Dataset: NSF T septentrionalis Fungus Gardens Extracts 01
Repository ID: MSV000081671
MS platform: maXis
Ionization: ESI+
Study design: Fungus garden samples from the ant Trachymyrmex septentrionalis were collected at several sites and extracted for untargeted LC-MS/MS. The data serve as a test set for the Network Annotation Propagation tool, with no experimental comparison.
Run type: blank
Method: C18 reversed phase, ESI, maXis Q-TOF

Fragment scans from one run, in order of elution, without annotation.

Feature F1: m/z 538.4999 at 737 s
442.4859, 100 | 498.4925, 95 | 433.4838, 85 | 463.8282, 80 | 302.8190, 76 | 453.9528, 67 | 424.4656, 62 | 468.0991, 58 | 366.1254, 57 | 376.7773, 56 | 188.9169, 55 | 395.4786, 54 | 421.7145, 52 | 451.5446, 52 | 344.3412, 49 | 366.4452, 48 | 292.8296, 46 | 494.1254, 46

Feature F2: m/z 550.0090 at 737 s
431.4972, 100 | 368.4382, 75 | 361.8170, 75 | 453.9696, 65 | 545.9573, 63 | 464.4986, 61 | 494.8375, 61 | 321.9258, 60 | 363.7903, 59 | 472.2867, 59 | 422.4569, 58 | 454.9326, 56 | 333.2197, 55 | 468.8876, 55 | 470.2953, 55 | 298.8045, 54 | 250.9451, 52 | 252.2322, 52

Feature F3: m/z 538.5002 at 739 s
395.4846, 100 | 386.9866, 95 | 498.4930, 93 | 462.2633, 91 | 451.4978, 86 | 306.3333, 80 | 479.4622, 78 | 467.9101, 75 | 433.4889, 70 | 480.5013, 70 | 495.7338, 65 | 424.4685, 62 | 419.1556, 61 | 451.8164, 60 | 475.1071, 60 | 284.9647, 57 | 302.8317, 54 | 328.9785, 54

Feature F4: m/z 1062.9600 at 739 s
1021.9311, 100 | 1039.9446, 91 | 1040.9329, 36 | 995.9646, 33 | 1022.9348, 28 | 921.9967, 16 | 978.9460, 16 | 977.9460, 13 | 1037.9545, 12 | 857.6457, 11 | 534.2032, 10 | 897.9993, 9 | 248.8976, 9 | 230.8865, 9 | 927.7325, 9 | 959.8261, 8 | 1005.9528, 8 | 1023.9306, 8

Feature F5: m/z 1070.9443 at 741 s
1029.9008, 100 | 1011.9135, 78 | 1049.9137, 36 | 1012.9130, 32 | 214.9168, 31 | 248.8939, 21 | 1031.9219, 21 | 1027.9452, 20 | 250.9353, 18 | 894.0339, 18 | 831.4658, 16 | 814.0438, 15 | 1047.9146, 15 | 218.8609, 15 | 1005.9843, 15 | 1009.9100, 15 | 1030.9116, 14 | 1048.9307, 13

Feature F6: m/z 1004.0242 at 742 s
943.9868, 100 | 944.0737, 15 | 214.9200, 14 | 944.9733, 14 | 945.0151, 12 | 923.0154, 11 | 746.6675, 10 | 922.0385, 10 | 495.8213, 10 | 753.1349, 10 | 403.0940, 9 | 891.7938, 9 | 342.8783, 9 | 646.7173, 9 | 344.9889, 8 | 817.4438, 8 | 897.8744, 8 | 878.1144, 7

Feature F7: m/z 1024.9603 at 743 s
1001.9432, 100 | 1003.9479, 26 | 1024.9658, 25 | 983.9296, 22 | 1005.9520, 18 | 922.0317, 18 | 984.9297, 15 | 985.9481, 15 | 1002.9534, 12 | 1004.9532, 12 | 1011.9379, 12 | 665.6910, 11 | 812.3746, 11 | 572.4462, 10 | 807.1365, 9 | 708.0426, 9 | 1006.9709, 9 | 923.0327, 9

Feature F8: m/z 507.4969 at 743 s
424.4781, 100 | 451.4787, 54 | 498.9970, 50 | 373.8149, 49 | 433.4850, 45 | 425.4916, 43 | 453.9535, 40 | 332.7919, 35 | 387.8202, 35 | 404.4955, 34 | 412.6694, 33 | 381.7384, 32 | 435.6956, 32 | 369.0362, 31 | 334.7353, 31 | 392.6664, 31 | 373.7530, 30 | 248.7801, 29

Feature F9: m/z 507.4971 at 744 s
424.4756, 100 | 395.4843, 53 | 480.4749, 51 | 321.9771, 51 | 451.9893, 49 | 381.7989, 45 | 433.2375, 44 | 293.9656, 43 | 394.2521, 38 | 466.7159, 36 | 442.9904, 36 | 341.9624, 35 | 451.4917, 33 | 318.8970, 32 | 377.9751, 32 | 441.4852, 29 | 316.7479, 27 | 433.9845, 27

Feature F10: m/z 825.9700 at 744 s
825.9650, 100 | 822.0313, 16 | 821.9997, 14 | 693.9424, 5 | 823.0315, 5 | 511.7727, 5 | 673.2731, 5 | 432.9689, 4 | 578.7615, 4 | 626.8170, 4 | 631.7156, 4 | 454.7090, 4 | 414.7020, 4 | 746.8821, 4 | 598.6637, 3 | 449.9141, 3 | 646.4955, 3 | 824.0463, 3

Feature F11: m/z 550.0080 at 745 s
471.9818, 100 | 545.9449, 66 | 384.4596, 63 | 304.7968, 59 | 411.9743, 54 | 451.9529, 51 | 422.4868, 50 | 416.0047, 49 | 453.9435, 46 | 450.4795, 43 | 507.4951, 43 | 543.9661, 43 | 359.9666, 41 | 368.4410, 41 | 229.9186, 41 | 453.9760, 40 | 385.4735, 39 | 328.9526, 39

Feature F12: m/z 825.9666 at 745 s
825.9669, 100 | 822.0190, 13 | 789.9714, 10 | 461.1581, 8 | 688.6299, 6 | 468.6771, 6 | 651.7211, 6 | 669.2590, 5 | 657.7655, 5 | 773.5477, 4 | 688.8582, 4 | 711.6002, 4 | 386.1099, 4 | 577.6586, 4 | 686.7068, 4 | 699.7316, 4 | 823.0109, 4 | 368.8582, 4

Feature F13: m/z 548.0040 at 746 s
441.5006, 100 | 545.9573, 70 | 453.9509, 57 | 454.9408, 54 | 441.4707, 49 | 503.8160, 40 | 227.9725, 38 | 416.4819, 36 | 379.4412, 31 | 478.4549, 31 | 214.9207, 31 | 395.4767, 30 | 397.9588, 30 | 513.7777, 30 | 339.1956, 30 | 523.8666, 30 | 331.9459, 29 | 422.4584, 29

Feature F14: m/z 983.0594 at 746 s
922.0131, 100 | 923.0013, 18 | 432.3329, 11 | 458.0699, 11 | 752.5712, 10 | 713.8459, 10 | 429.3260, 8 | 789.9893, 8 | 804.5058, 8 | 922.1389, 7 | 966.9944, 7 | 783.9053, 7 | 945.0466, 7 | 791.0127, 6 | 916.1212, 6 | 829.5471, 6 | 903.0124, 6 | 832.4506, 6

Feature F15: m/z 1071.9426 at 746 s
1011.9180, 100 | 1047.9211, 83 | 1029.9147, 77 | 1031.9102, 48 | 1030.9247, 43 | 1013.9107, 39 | 1049.9259, 31 | 921.9982, 25 | 1012.9077, 21 | 943.9816, 19 | 1048.9257, 17 | 1032.9177, 16 | 861.8231, 15 | 875.9351, 15 | 840.9473, 14 | 516.4808, 14 | 923.0118, 14 | 458.0011, 13

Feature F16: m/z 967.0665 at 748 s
922.0082, 100 | 923.0011, 21 | 519.5021, 18 | 789.9855, 13 | 902.0129, 10 | 767.2646, 9 | 481.4815, 9 | 424.4794, 8 | 677.9750, 8 | 433.4887, 7 | 377.9761, 7 | 806.8118, 7 | 820.7744, 7 | 401.3412, 7 | 406.2341, 7 | 766.8263, 7 | 517.0624, 7 | 925.9415, 6

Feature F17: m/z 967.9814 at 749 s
922.0095, 100 | 949.4783, 18 | 923.0468, 18 | 853.2966, 14 | 948.9853, 14 | 924.0115, 13 | 950.0097, 13 | 922.9876, 12 | 792.8419, 10 | 852.6474, 10 | 860.5493, 10 | 681.7242, 10 | 954.3655, 9 | 510.4843, 9 | 519.5062, 9 | 765.9357, 8 | 509.9887, 8 | 709.8220, 8

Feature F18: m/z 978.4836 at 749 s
922.0117, 100 | 923.0194, 18 | 477.1031, 18 | 779.9727, 18 | 483.7122, 15 | 934.6760, 14 | 337.1729, 13 | 709.7031, 13 | 895.2667, 13 | 941.9767, 13 | 560.9059, 13 | 950.4925, 11 | 887.6836, 11 | 776.5696, 11 | 719.5715, 10 | 674.2579, 10 | 697.1203, 10 | 789.9711, 10

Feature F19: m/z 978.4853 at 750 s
922.0043, 100 | 948.9768, 18 | 859.8683, 18 | 565.9573, 16 | 798.0938, 16 | 923.0255, 15 | 968.8631, 14 | 939.9669, 14 | 828.7502, 13 | 854.8362, 13 | 921.9271, 12 | 813.1256, 12 | 950.9468, 12 | 295.0287, 12 | 691.1141, 12 | 898.6096, 11 | 859.4847, 10 | 864.3192, 10

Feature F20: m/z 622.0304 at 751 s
622.0308, 100 | 539.9997, 14 | 541.0111, 13 | 509.7853, 12 | 548.7632, 10 | 407.8397, 8 | 427.7981, 8 | 436.9516, 8 | 455.9857, 8 | 223.9249, 8 | 475.9991, 8 | 441.5204, 7 | 540.0309, 7 | 424.8636, 7 | 523.3656, 6 | 416.8726, 6 | 511.1088, 6 | 354.9489, 5

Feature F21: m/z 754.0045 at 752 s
711.9571, 100 | 713.9573, 24 | 712.9844, 20 | 440.3201, 18 | 514.6957, 14 | 448.9417, 13 | 339.9427, 12 | 566.7058, 12 | 601.2103, 10 | 710.9201, 9 | 727.6898, 7 | 486.7830, 7 | 577.8196, 7 | 529.7984, 7 | 275.9630, 6 | 331.1118, 6 | 516.9236, 6 | 527.8304, 6

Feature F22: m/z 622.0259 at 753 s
622.0245, 100 | 311.9433, 17 | 467.8537, 15 | 355.1964, 13 | 431.3170, 12 | 456.9941, 11 | 483.7618, 11 | 476.2094, 10 | 539.9876, 9 | 204.0030, 9 | 410.7724, 9 | 457.9783, 9 | 603.1817, 8 | 377.8384, 8 | 611.0939, 8 | 420.9585, 8 | 540.0284, 7 | 436.7560, 7

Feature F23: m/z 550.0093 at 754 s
545.9641, 100 | 227.9689, 86 | 453.9834, 81 | 314.2089, 73 | 498.4886, 71 | 441.4982, 69 | 375.3326, 66 | 422.0144, 64 | 395.4768, 62 | 445.3823, 62 | 467.8812, 62 | 454.9168, 57 | 384.4676, 54 | 424.4775, 54 | 415.4665, 53 | 282.9392, 52 | 320.9216, 52 | 522.8743, 49

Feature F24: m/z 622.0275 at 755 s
622.0313, 100 | 227.9844, 13 | 255.0553, 12 | 550.5419, 11 | 537.3214, 8 | 418.7611, 8 | 541.0164, 7 | 421.9788, 7 | 370.8513, 7 | 517.7894, 7 | 522.7458, 6 | 603.1735, 6 | 351.9633, 6 | 457.0089, 6 | 200.8801, 6 | 525.9524, 5 | 465.8138, 5 | 511.7620, 5

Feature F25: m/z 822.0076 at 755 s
354.8998, 100 | 535.9577, 86 | 656.8640, 78 | 538.6804, 75 | 485.8221, 73 | 772.5061, 68 | 385.9230, 61 | 736.9348, 61 | 437.7886, 58 | 603.9213, 58 | 713.1279, 47 | 748.6091, 47 | 599.2140, 46 | 808.0057, 45 | 536.9963, 33 | 534.7496, 32 | 355.7816, 29 | 748.8651, 23

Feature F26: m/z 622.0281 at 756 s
622.0278, 100 | 477.9937, 24 | 540.0060, 19 | 558.0009, 17 | 269.9385, 14 | 415.9625, 11 | 519.8541, 11 | 521.0655, 11 | 282.8918, 9 | 316.9110, 9 | 205.8968, 9 | 524.0641, 8 | 416.9715, 7 | 619.1311, 7 | 499.8879, 6 | 330.9502, 5 | 552.7318, 4

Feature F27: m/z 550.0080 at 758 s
329.9878, 100 | 377.0158, 84 | 527.4915, 76 | 381.9963, 71 | 486.9952, 71 | 466.4255, 69 | 532.2232, 68 | 400.7236, 66 | 492.8658, 63 | 368.9890, 61 | 380.9307, 58 | 420.9720, 58 | 492.8927, 57 | 471.9887, 56 | 348.7910, 54 | 543.8880, 54 | 385.9087, 52 | 473.1505, 52

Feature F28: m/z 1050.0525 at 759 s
922.0102, 100 | 1011.9142, 45 | 1029.9147, 38 | 1047.9230, 29 | 560.8989, 15 | 427.8423, 13 | 770.1240, 12 | 790.9706, 12 | 790.0038, 11 | 299.0759, 11 | 1005.9575, 11 | 1013.8950, 11 | 1029.9891, 11 | 923.0225, 10 | 1033.9869, 10 | 1012.0555, 9 | 853.7315, 9 | 943.9778, 9

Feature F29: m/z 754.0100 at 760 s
711.9521, 100 | 713.9465, 28 | 384.9746, 15 | 644.9334, 13 | 712.0851, 13 | 708.0097, 10 | 712.9553, 10 | 470.9181, 9 | 479.6702, 9 | 539.7837, 9 | 708.5784, 8 | 534.8057, 8 | 612.8090, 7 | 453.0298, 7 | 665.7020, 7 | 547.7944, 7 | 617.8453, 7 | 691.1860, 7

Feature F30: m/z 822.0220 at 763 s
768.9968, 100 | 441.8805, 74 | 456.5281, 73 | 521.9543, 70 | 741.0850, 62 | 519.4203, 59 | 523.0608, 59 | 538.8660, 58 | 662.8329, 57 | 696.0286, 54 | 470.8123, 52 | 613.7640, 50 | 726.9541, 49 | 592.8153, 48 | 663.9958, 45 | 754.6512, 45 | 470.7863, 44 | 728.7643, 43

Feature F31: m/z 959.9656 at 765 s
957.9899, 100 | 480.5468, 16 | 754.2031, 15 | 418.3397, 15 | 250.9139, 15 | 717.3423, 15 | 902.0132, 15 | 873.9806, 14 | 901.9742, 14 | 424.4895, 13 | 777.8992, 13 | 958.0826, 13 | 753.7465, 13 | 626.6749, 12 | 725.8505, 12 | 481.4680, 12 | 941.0265, 12 | 845.8488, 12

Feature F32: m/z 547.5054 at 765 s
469.4767, 100 | 441.4933, 46 | 423.4515, 45 | 443.9700, 44 | 404.9502, 38 | 528.0633, 36 | 537.2604, 36 | 382.4076, 33 | 330.9355, 29 | 398.8352, 26 | 531.4955, 26 | 528.0216, 25 | 438.8903, 24 | 420.8332, 24 | 446.7754, 23 | 238.8833, 19 | 507.1273, 18 | 510.7244, 18

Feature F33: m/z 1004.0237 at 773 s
943.9963, 100 | 944.9889, 11 | 945.9836, 10 | 332.8834, 7 | 390.9426, 7 | 902.0444, 7 | 790.3575, 6 | 922.0403, 5 | 512.9302, 5 | 465.4865, 5 | 554.9781, 5 | 444.8989, 4 | 772.5105, 4 | 479.8567, 4 | 415.2703, 4 | 921.9913, 4 | 899.9036, 4 | 805.8156, 4

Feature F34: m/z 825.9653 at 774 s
825.9761, 100 | 822.0272, 11 | 517.2561, 7 | 480.0757, 6 | 689.1660, 5 | 213.9642, 5 | 693.9905, 5 | 529.0541, 4 | 483.5021, 4 | 701.8817, 4 | 644.2366, 4 | 771.9539, 4 | 218.9733, 4 | 624.2075, 4 | 228.9054, 4 | 313.1965, 4 | 650.6296, 4 | 492.8172, 3

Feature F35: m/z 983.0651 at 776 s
922.0035, 100 | 943.9985, 37 | 923.0422, 30 | 922.9915, 13 | 953.1566, 10 | 518.7491, 10 | 845.9957, 9 | 720.3050, 9 | 406.8697, 9 | 690.6799, 8 | 820.7062, 8 | 927.0078, 8 | 591.9327, 8 | 622.8217, 8 | 776.4990, 8 | 572.1982, 8 | 924.0152, 7 | 702.6367, 7

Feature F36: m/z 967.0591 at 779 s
922.0074, 100 | 923.0098, 95 | 843.5732, 17 | 789.9971, 16 | 528.4903, 14 | 617.8258, 14 | 494.8794, 13 | 548.7969, 12 | 677.9516, 12 | 321.2487, 11 | 872.6290, 11 | 363.8152, 11 | 731.8386, 11 | 550.9122, 10 | 451.8007, 10 | 635.7523, 10 | 667.8138, 10 | 762.7498, 9

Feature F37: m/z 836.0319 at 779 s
807.9972, 100 | 836.0291, 88 | 809.0307, 18 | 651.7209, 16 | 570.3712, 13 | 609.0236, 12 | 614.6957, 12 | 482.7979, 11 | 560.8049, 11 | 766.8175, 11 | 562.7314, 11 | 478.8400, 10 | 586.9593, 10 | 790.0261, 9 | 652.9819, 9 | 808.0882, 8 | 576.8293, 7 | 808.2055, 7

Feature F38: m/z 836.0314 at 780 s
808.0081, 100 | 836.0253, 75 | 525.9855, 25 | 509.7743, 22 | 356.0792, 20 | 586.8085, 17 | 313.9464, 15 | 711.9922, 14 | 460.9794, 12 | 504.9859, 12 | 598.8142, 11 | 636.8917, 11 | 285.1340, 11 | 616.6925, 11 | 584.8109, 11 | 530.8213, 10 | 705.8116, 10 | 655.9520, 10

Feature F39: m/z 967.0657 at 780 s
922.0118, 100 | 923.0043, 39 | 489.9908, 25 | 438.3629, 19 | 671.3004, 17 | 630.6862, 15 | 719.7814, 15 | 656.7227, 14 | 817.6598, 13 | 585.0775, 12 | 677.9815, 12 | 500.9892, 12 | 806.6708, 11 | 825.9553, 11 | 940.1606, 10 | 605.7369, 10 | 924.0049, 10 | 618.7721, 9

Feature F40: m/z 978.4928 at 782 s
922.0060, 100 | 950.0255, 24 | 443.8771, 19 | 481.8119, 15 | 810.2401, 15 | 468.2938, 13 | 730.2316, 12 | 804.9208, 11 | 771.6512, 11 | 459.5270, 10 | 923.0034, 10 | 931.9466, 9 | 369.1278, 9 | 822.5706, 8 | 820.5854, 8 | 911.6442, 8 | 690.8394, 7 | 866.5096, 7

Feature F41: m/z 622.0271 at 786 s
622.0302, 100 | 497.3138, 11 | 477.9882, 10 | 499.4292, 10 | 408.0644, 9 | 255.1704, 8 | 478.0464, 7 | 316.9001, 7 | 355.1935, 6 | 467.9324, 6 | 453.7768, 5 | 202.8488, 5 | 329.9232, 5 | 538.7751, 5 | 312.8504, 5 | 433.1567, 4 | 539.9999, 4 | 400.8650, 4

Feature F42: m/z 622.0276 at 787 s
622.0272, 100 | 539.9940, 17 | 504.8484, 9 | 444.3291, 9 | 364.8705, 8 | 477.9819, 7 | 398.9687, 6 | 415.9706, 6 | 496.8394, 6 | 282.8527, 6 | 457.0869, 6 | 477.0000, 6 | 340.8899, 6 | 513.5027, 5 | 413.9902, 5 | 300.9496, 5 | 583.3612, 5 | 478.9521, 5

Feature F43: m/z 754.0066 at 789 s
711.9533, 100 | 675.9714, 28 | 712.0122, 17 | 559.0919, 15 | 501.1787, 15 | 491.1662, 14 | 709.2662, 13 | 622.9158, 12 | 414.9435, 11 | 713.9550, 11 | 577.9097, 10 | 618.8265, 10 | 630.8178, 10 | 639.9726, 10 | 488.9193, 9 | 379.9716, 9 | 452.2717, 9 | 455.8795, 8

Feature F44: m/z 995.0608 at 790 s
922.0198, 100 | 923.0075, 30 | 924.0182, 20 | 629.0208, 18 | 392.9350, 18 | 674.3777, 17 | 834.7381, 14 | 780.8370, 12 | 733.9695, 12 | 386.0527, 11 | 943.9863, 11 | 878.1104, 11 | 704.8864, 11 | 571.6549, 10 | 881.9804, 10 | 789.9814, 10 | 951.4885, 10 | 531.4984, 10

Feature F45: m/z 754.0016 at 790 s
711.9584, 100 | 713.9588, 55 | 712.9804, 31 | 523.3696, 20 | 690.8595, 17 | 714.9559, 15 | 559.7308, 14 | 571.8504, 14 | 575.9938, 13 | 308.9268, 12 | 581.9130, 12 | 323.0069, 12 | 587.7988, 12 | 590.7548, 12 | 709.5850, 11 | 543.9590, 10 | 650.6808, 8 | 651.6845, 8

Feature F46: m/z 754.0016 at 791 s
711.9545, 100 | 713.9560, 30 | 457.8546, 15 | 712.9692, 14 | 512.8628, 13 | 513.2616, 12 | 504.8841, 12 | 546.8887, 11 | 576.9214, 11 | 327.8661, 10 | 582.7221, 10 | 580.8044, 10 | 344.9737, 10 | 317.3808, 9 | 406.7889, 9 | 429.8529, 9 | 576.4985, 9 | 649.9014, 8

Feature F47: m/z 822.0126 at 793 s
615.9340, 100 | 426.8475, 82 | 724.2706, 82 | 395.2535, 78 | 586.0047, 77 | 538.7772, 72 | 532.8337, 63 | 791.0112, 62 | 443.8409, 59 | 583.0147, 59 | 686.9148, 54 | 357.9097, 50 | 620.2222, 43 | 422.3279, 40 | 809.3579, 39 | 608.9478, 34

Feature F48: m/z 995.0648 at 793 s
922.0164, 100 | 923.0071, 34 | 337.9626, 11 | 442.0124, 11 | 680.7374, 10 | 399.9756, 8 | 653.1356, 7 | 819.8247, 7 | 790.0142, 6 | 876.9408, 6 | 924.0353, 5 | 686.7661, 5 | 808.0007, 5 | 857.2905, 5 | 775.9553, 4 | 806.6036, 4 | 838.8915, 4 | 456.8871, 4

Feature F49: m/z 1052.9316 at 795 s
922.0112, 100 | 1029.9059, 50 | 1005.9496, 37 | 1047.9415, 24 | 923.0280, 21 | 1006.0439, 19 | 481.9100, 19 | 1030.9379, 18 | 1049.9163, 17 | 1038.9644, 16 | 552.5005, 16 | 924.0347, 15 | 1013.9434, 14 | 431.9258, 14 | 1011.8964, 14 | 1031.3158, 13 | 1049.9719, 13 | 790.1878, 13

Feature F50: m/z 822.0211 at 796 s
822.0183, 100 | 576.7260, 11 | 574.8803, 10 | 529.7916, 9 | 730.8480, 8 | 578.8592, 8 | 620.7316, 7 | 498.9168, 7 | 674.1432, 6 | 336.9354, 6 | 344.2313, 6 | 634.6047, 5 | 586.8822, 4 | 689.9894, 4 | 491.0256, 3 | 459.8315, 3 | 583.7574, 3

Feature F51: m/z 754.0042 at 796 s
711.9706, 100 | 713.9533, 63 | 712.9672, 30 | 714.9654, 19 | 434.6797, 17 | 412.8696, 14 | 494.8236, 14 | 533.7302, 14 | 700.9391, 13 | 474.9409, 11 | 616.8789, 10 | 494.9391, 10 | 511.1868, 10 | 251.9807, 10 | 585.8613, 10 | 430.8664, 9 | 685.0063, 9 | 604.0229, 9

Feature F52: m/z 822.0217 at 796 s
822.0201, 100 | 378.3662, 12 | 690.0084, 12 | 524.3442, 12 | 580.9553, 10 | 691.9948, 9 | 677.7032, 9 | 338.9465, 7 | 668.6230, 7 | 487.8672, 7 | 590.7325, 6 | 742.0250, 6 | 470.8550, 5 | 737.9694, 5

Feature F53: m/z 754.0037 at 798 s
711.9602, 100 | 713.9328, 24 | 713.9678, 20 | 358.9582, 17 | 506.9211, 17 | 714.9612, 17 | 559.9303, 16 | 712.9605, 14 | 326.8841, 13 | 382.8474, 13 | 571.6936, 12 | 414.9331, 12 | 597.2991, 11 | 605.6935, 11 | 691.0524, 11 | 662.4798, 10 | 586.7184, 8 | 477.0820, 8

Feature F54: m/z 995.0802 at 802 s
922.0121, 100 | 585.8257, 21 | 444.8817, 19 | 923.0192, 19 | 391.3730, 17 | 212.9594, 14 | 442.9913, 13 | 820.8889, 10 | 677.9653, 10 | 471.7668, 9 | 697.6683, 9 | 844.6392, 9 | 427.9268, 9 | 922.9212, 8 | 556.9302, 8 | 634.6847, 8 | 790.6157, 8 | 729.6314, 8

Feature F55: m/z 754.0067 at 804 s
711.9511, 100 | 713.9465, 19 | 396.3904, 16 | 425.0035, 14 | 564.9539, 12 | 501.4144, 12 | 332.9809, 11 | 467.9225, 11 | 578.9921, 11 | 376.4289, 10 | 506.8636, 10 | 591.8578, 10 | 622.8159, 9 | 498.0077, 9 | 541.8743, 9 | 639.9873, 9 | 528.8382, 8 | 712.9469, 8

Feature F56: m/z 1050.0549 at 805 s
922.0067, 100 | 1029.9188, 34 | 1011.9042, 27 | 405.4185, 23 | 1006.9777, 22 | 1011.9457, 21 | 1005.9926, 19 | 1014.9067, 19 | 1005.9466, 19 | 882.6116, 16 | 766.6191, 15 | 1047.9266, 15 | 529.3323, 14 | 699.8759, 14 | 707.6695, 14 | 706.8415, 13 | 1009.9576, 12 | 593.5079, 11

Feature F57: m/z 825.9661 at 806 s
825.9675, 100 | 822.0173, 7 | 823.0148, 6 | 477.3650, 6 | 823.7517, 5 | 264.9149, 5 | 677.7968, 4 | 433.8986, 4 | 818.9713, 4 | 733.8102, 4 | 519.7791, 4 | 765.9584, 4 | 513.4535, 3 | 564.7090, 3 | 812.3651, 3 | 433.9381, 2 | 582.9357, 2 | 821.6570, 2

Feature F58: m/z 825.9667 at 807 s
825.9681, 100 | 822.0109, 7 | 581.9414, 6 | 822.0587, 5 | 379.8892, 4 | 811.8625, 4 | 636.1505, 4 | 478.7817, 4 | 392.2406, 3 | 628.1204, 3 | 759.7579, 3 | 650.8892, 3 | 609.7136, 3 | 786.1453, 3 | 335.9927, 3 | 636.9595, 2 | 578.8731, 2 | 747.0275, 2

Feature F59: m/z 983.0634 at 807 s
922.0050, 100 | 923.0223, 25 | 420.4045, 15 | 406.8972, 13 | 517.0201, 13 | 735.6320, 12 | 638.4828, 12 | 463.9167, 12 | 835.1905, 10 | 714.9137, 10 | 921.9403, 9 | 221.0814, 9 | 839.5556, 9 | 943.9910, 9 | 696.0264, 9 | 726.8678, 8 | 888.6883, 8 | 794.8264, 8

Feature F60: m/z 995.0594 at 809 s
922.0106, 100 | 923.0062, 18 | 440.9748, 11 | 507.4869, 10 | 451.4980, 10 | 377.9624, 9 | 413.0586, 9 | 464.4397, 9 | 902.0104, 9 | 721.6899, 8 | 667.0745, 8 | 661.2040, 8 | 661.2477, 7 | 913.8464, 7 | 924.0169, 7 | 690.3558, 7 | 814.7231, 7 | 352.9362, 6

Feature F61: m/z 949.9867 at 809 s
922.0164, 100 | 946.0020, 31 | 941.0320, 28 | 498.4963, 27 | 945.0080, 24 | 384.8979, 17 | 788.8310, 17 | 947.0013, 16 | 718.9359, 13 | 697.6513, 13 | 433.4815, 13 | 941.4494, 13 | 265.2099, 12 | 764.5318, 12 | 831.8292, 12 | 498.8106, 12 | 833.6798, 11 | 831.0954, 11

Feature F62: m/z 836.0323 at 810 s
836.0291, 100 | 807.9913, 99 | 605.8296, 16 | 808.0519, 15 | 809.0070, 14 | 423.0093, 14 | 586.8264, 13 | 475.9935, 13 | 523.1694, 12 | 541.0128, 10 | 611.1104, 10 | 411.8359, 9 | 683.7573, 9 | 661.1065, 9 | 563.9552, 8 | 627.6748, 8 | 677.7567, 8 | 671.8050, 8

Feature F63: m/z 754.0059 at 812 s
711.9506, 100 | 426.1789, 16 | 561.9836, 16 | 714.9312, 14 | 592.7733, 13 | 714.9706, 12 | 713.9600, 12 | 315.9374, 12 | 622.9495, 12 | 487.9341, 12 | 677.9918, 12 | 573.8591, 11 | 752.1093, 11 | 654.0058, 11 | 626.1553, 11 | 580.7957, 10 | 566.8630, 10 | 643.0741, 10

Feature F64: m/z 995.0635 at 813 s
922.0164, 100 | 923.0173, 19 | 922.9819, 17 | 817.1237, 13 | 923.9725, 10 | 418.0985, 10 | 411.9302, 10 | 813.6977, 9 | 662.8275, 8 | 631.8104, 7 | 823.8484, 7 | 804.6956, 7 | 828.7669, 6 | 787.7737, 6 | 890.7139, 6 | 850.0751, 6 | 980.0486, 6 | 335.1076, 6

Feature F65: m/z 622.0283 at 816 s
326.9060, 100 | 455.9798, 79 | 456.8982, 68 | 476.9984, 65 | 479.1688, 62 | 475.9976, 60 | 477.9960, 59 | 466.8968, 59 | 534.8267, 58 | 446.8146, 55 | 539.9897, 54 | 580.0580, 54 | 378.0085, 52 | 493.9980, 45 | 283.0792, 44 | 512.8533, 32 | 460.7520, 25

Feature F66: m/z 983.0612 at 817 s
922.0142, 100 | 943.9990, 18 | 923.0229, 17 | 451.8874, 10 | 556.6993, 9 | 757.9743, 7 | 424.4806, 7 | 802.5930, 7 | 921.7801, 6 | 378.3985, 6 | 707.1143, 6 | 603.7886, 6 | 921.9399, 5 | 853.1276, 5 | 501.8311, 5 | 721.0264, 5 | 860.9144, 4 | 684.8914, 4

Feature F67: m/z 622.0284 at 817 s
622.0252, 100 | 558.0167, 15 | 431.8918, 13 | 476.0112, 11 | 539.9901, 11 | 331.2125, 10 | 381.1466, 10 | 371.9198, 10 | 379.1443, 10 | 354.9561, 9 | 445.9621, 9 | 440.8920, 8 | 447.9094, 8 | 384.8775, 8 | 457.9767, 7 | 393.9765, 6 | 477.9913, 6 | 541.1413, 5

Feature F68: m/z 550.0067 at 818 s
325.9938, 100 | 368.9730, 84 | 396.1057, 83 | 382.3647, 78 | 411.4290, 77 | 442.9616, 74 | 433.4834, 71 | 468.9680, 71 | 523.9472, 67 | 411.3769, 66 | 442.8696, 62 | 474.9650, 53 | 406.9295, 52 | 547.1582, 52 | 425.1992, 48 | 482.8758, 48 | 503.2350, 46 | 316.9098, 44

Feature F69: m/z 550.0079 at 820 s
472.9817, 100 | 526.5352, 98 | 453.9605, 97 | 404.9310, 88 | 366.1075, 84 | 437.0012, 83 | 395.9504, 75 | 470.1451, 75 | 398.8927, 72 | 387.1261, 70 | 451.4812, 67 | 457.8970, 65 | 301.0953, 59 | 358.9739, 59 | 366.0044, 58 | 417.0667, 57 | 497.0834, 54 | 514.9158, 54

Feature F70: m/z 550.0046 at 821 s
328.0140, 100 | 320.9867, 95 | 251.0763, 72 | 498.5024, 68 | 423.4449, 64 | 472.1056, 61 | 395.8392, 61 | 487.3453, 59 | 543.9073, 58 | 326.9405, 55 | 368.9633, 54 | 438.9177, 48 | 480.9853, 42 | 402.2677, 40 | 439.0447, 39 | 453.8340, 39 | 382.8245, 35 | 427.8137, 20

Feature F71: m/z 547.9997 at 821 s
321.9189, 100 | 343.9755, 93 | 247.0808, 80 | 404.0264, 71 | 345.0001, 62 | 173.9929, 58 | 256.9612, 58 | 386.9049, 52 | 441.2141, 49 | 476.0743, 45 | 546.0178, 44 | 444.8894, 42 | 398.9214, 41 | 454.9271, 38 | 509.2022, 38 | 312.9020, 37 | 456.8932, 30

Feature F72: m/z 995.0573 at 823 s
922.0059, 100 | 923.0425, 37 | 413.8725, 17 | 840.5574, 16 | 695.7318, 15 | 780.1611, 15 | 603.1285, 14 | 455.8778, 14 | 922.1464, 14 | 680.5106, 13 | 421.3246, 12 | 303.1537, 12 | 815.9497, 12 | 723.5533, 11 | 746.7964, 11 | 797.4453, 11 | 656.0793, 11 | 658.0388, 10

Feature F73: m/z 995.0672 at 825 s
922.0123, 100 | 923.0219, 36 | 866.7233, 15 | 763.2691, 12 | 574.7686, 11 | 742.2851, 11 | 902.0276, 10 | 721.6175, 9 | 690.8940, 8 | 695.2530, 8 | 767.7855, 8 | 531.8804, 8 | 738.6935, 8 | 615.7596, 8 | 915.9012, 8 | 922.0816, 7 | 702.1574, 7 | 664.8609, 7

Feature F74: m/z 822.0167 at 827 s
822.0165, 100 | 728.1677, 19 | 548.0214, 18 | 267.0555, 18 | 550.8061, 18 | 693.9321, 17 | 327.2269, 16 | 637.6813, 16 | 643.7674, 15 | 408.9839, 15 | 689.9877, 15 | 789.9755, 15 | 377.8991, 12 | 634.2789, 12 | 791.9709, 10 | 768.0858, 10 | 631.8133, 7
